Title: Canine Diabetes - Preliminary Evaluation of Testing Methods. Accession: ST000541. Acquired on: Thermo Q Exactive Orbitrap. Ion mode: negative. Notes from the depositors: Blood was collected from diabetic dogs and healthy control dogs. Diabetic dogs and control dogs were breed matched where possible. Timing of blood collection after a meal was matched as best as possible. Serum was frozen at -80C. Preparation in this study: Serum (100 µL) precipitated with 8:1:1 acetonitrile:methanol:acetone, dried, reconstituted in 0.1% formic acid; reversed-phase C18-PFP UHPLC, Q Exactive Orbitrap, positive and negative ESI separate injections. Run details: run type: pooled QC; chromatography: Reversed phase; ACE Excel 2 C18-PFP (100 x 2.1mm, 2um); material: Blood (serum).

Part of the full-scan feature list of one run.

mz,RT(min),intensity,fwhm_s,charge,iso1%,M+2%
198.0784,17.03,2.3e5,2,-,-,-
192.0316,17.03,2.3e5,2,-,-,-
195.0425,17.03,2.3e5,2,-,-,-
153.0207,17.03,2.2e5,2,-,-,-
206.0472,17.03,2.1e5,2,-,-,-
195.0554,17.03,1.9e5,2,-,-,-
193.0518,17.03,1.6e5,2,-,-,-
167.9393,17.03,1.6e5,2,-,-,-
197.0468,17.03,1.6e5,2,-,-,-
84.0217,17.03,1.5e5,2,-,-,-
180.0444,17.03,1.4e5,2,-,-,-
139.0302,17.03,1.4e5,3,-,-,-
168.0209,17.03,1.3e5,2,-,-,-
210.0783,17.03,1.3e5,2,-,-,-
179.0240,17.03,1.3e5,2,-,-,-
182.0358,17.03,1.3e5,2,-,-,-
174.0550,17.03,1.2e5,2,-,-,-
220.0628,17.03,1.2e5,2,-,-,-
185.0347,17.03,1.2e5,2,-,-,-
189.0418,17.03,1.1e5,2,-,-,-
193.0269,17.03,1.1e5,2,-,-,-
163.0389,17.03,1.1e5,2,-,-,-
235.0737,17.03,1.1e5,2,-,-,-
210.0422,17.03,1.0e5,2,-,-,-
79.0058,17.03,1.0e5,2,-,-,-
176.0465,17.03,9.9e4,2,-,-,-
82.0293,17.03,9.8e4,9,-,-,-
160.0154,17.03,9.6e4,2,-,-,-
124.9444,17.03,7.9e4,2,-,-,-
219.0424,17.03,7.7e4,2,-,-,-
209.0702,17.03,7.6e4,2,-,-,-
188.0339,17.03,7.5e4,2,-,-,-
211.0623,17.03,6.7e4,2,-,-,-
222.0656,17.03,6.7e4,2,-,-,-
185.0832,17.03,6.6e4,1,-,-,-
224.0578,17.03,6.2e4,1,-,-,-
247.0737,17.03,5.9e4,2,-,-,-
151.0388,17.03,5.0e4,1,-,-,-
187.0380,17.03,4.6e4,2,-,-,-
248.0688,17.03,4.6e4,2,-,-,-
223.0621,17.03,4.5e4,2,-,-,-
213.0418,17.03,4.5e4,1,-,-,-
175.0381,17.03,4.3e4,2,-,-,-
201.0657,17.03,4.3e4,2,-,-,-
231.0422,17.03,4.3e4,1,-,-,-
125.9289,17.03,4.3e4,3,-,-,-
237.0529,17.03,4.2e4,1,-,-,-
221.0693,17.03,4.2e4,2,-,-,-
85.0288,17.03,4.0e4,2,-,-,-
235.0614,17.03,3.9e4,1,-,-,-
231.9317,17.03,3.8e4,2,-,-,-
164.0465,17.03,2.3e5,2,-,-,-
193.0395,17.03,1.9e5,2,-,-,-
152.0253,17.03,1.7e5,2,-,-,-
108.9493,17.03,1.7e5,2,-,-,-
168.0559,17.03,1.6e5,2,-,-,-
77.0139,17.03,1.6e5,3,-,-,-
164.0254,17.03,1.3e5,2,-,-,-
152.0129,17.03,1.3e5,2,-,-,-
191.0363,17.03,1.3e5,2,-,-,-
195.0674,17.03,1.2e5,2,-,-,-
94.0294,17.03,1.0e5,2,-,-,-
166.0282,17.03,9.9e4,2,-,-,-
207.0548,17.03,9.3e4,2,-,-,-
195.0311,17.03,8.8e4,1,-,-,-
171.0198,17.03,7.8e4,2,-,-,-
201.0419,17.03,7.1e4,2,-,-,-
164.9396,17.03,7.1e4,2,-,-,-
178.0622,17.03,6.6e4,2,-,-,-
209.0468,17.03,6.2e4,2,-,-,-
207.0675,17.03,5.6e4,2,-,-,-
234.0533,17.03,5.5e4,2,-,-,-
219.0546,17.03,5.0e4,1,-,-,-
222.0421,17.03,4.8e4,1,-,-,-
187.0261,17.03,4.7e4,2,-,-,-
205.0391,17.03,4.4e4,2,-,-,-
221.0467,17.03,3.9e4,2,-,-,-
166.0408,17.04,2.4e5,2,-,-,-
152.9392,17.04,2.2e5,2,-,-,-
138.0098,17.04,2.1e5,3,-,-,-
178.0285,17.04,1.2e5,2,-,-,-
112.0070,17.04,1.1e5,4,-,-,-
197.0707,17.04,1.1e5,2,-,-,-
101.0143,17.04,1.1e5,3,-,-,-
136.0278,17.04,9.9e4,5,-,-,-
192.0442,17.04,9.2e4,2,-,-,-
76.0061,17.04,8.3e4,3,-,-,-
190.9283,17.04,8.3e4,2,-,-,-
205.0518,17.04,8.1e4,2,-,-,-
125.0312,17.04,6.7e4,5,-,-,-
151.0174,17.04,5.2e4,2,-,-,-
208.0265,17.04,4.0e4,2,-,-,-
126.0225,17.04,1.5e5,3,-,-,-
190.0160,17.04,5.7e4,2,-,-,-
199.0262,17.04,4.4e4,2,-,-,-
78.0218,17.05,2.1e5,2,-,-,-
98.0118,17.05,8.8e4,6,-,-,-
137.0145,17.05,5.3e4,3,-,-,-
178.0410,17.05,3.7e4,2,-,-,-
186.9340,17.05,3.4e4,2,-,-,-
112.0152,17.07,9.2e4,6,-,-,-
78.9183,17.07,8.6e4,8,-,-,-
83.0008,17.07,7.1e4,8,-,-,-
134.0472,17.08,5.1e4,7,-,-,-
162.9824,17.08,3.8e4,14,-,-,-
122.0320,17.08,3.7e4,2,-,-,-
87.0196,17.09,1.4e5,6,-,-,-
82.9714,17.15,1.4e5,9,-,-,-
115.0513,17.15,6.9e4,8,-,-,-
83.9960,17.19,1.1e5,4,-,-,-
123.0076,17.19,5.1e4,11,-,-,-
103.0175,17.23,8.9e4,3,-,-,-
83.9961,17.29,1.3e5,4,-,-,-
83.9960,17.36,1.0e5,4,-,-,-
90.0094,17.38,6.5e4,1,-,-,-
83.9960,17.40,8.9e4,1,-,-,-
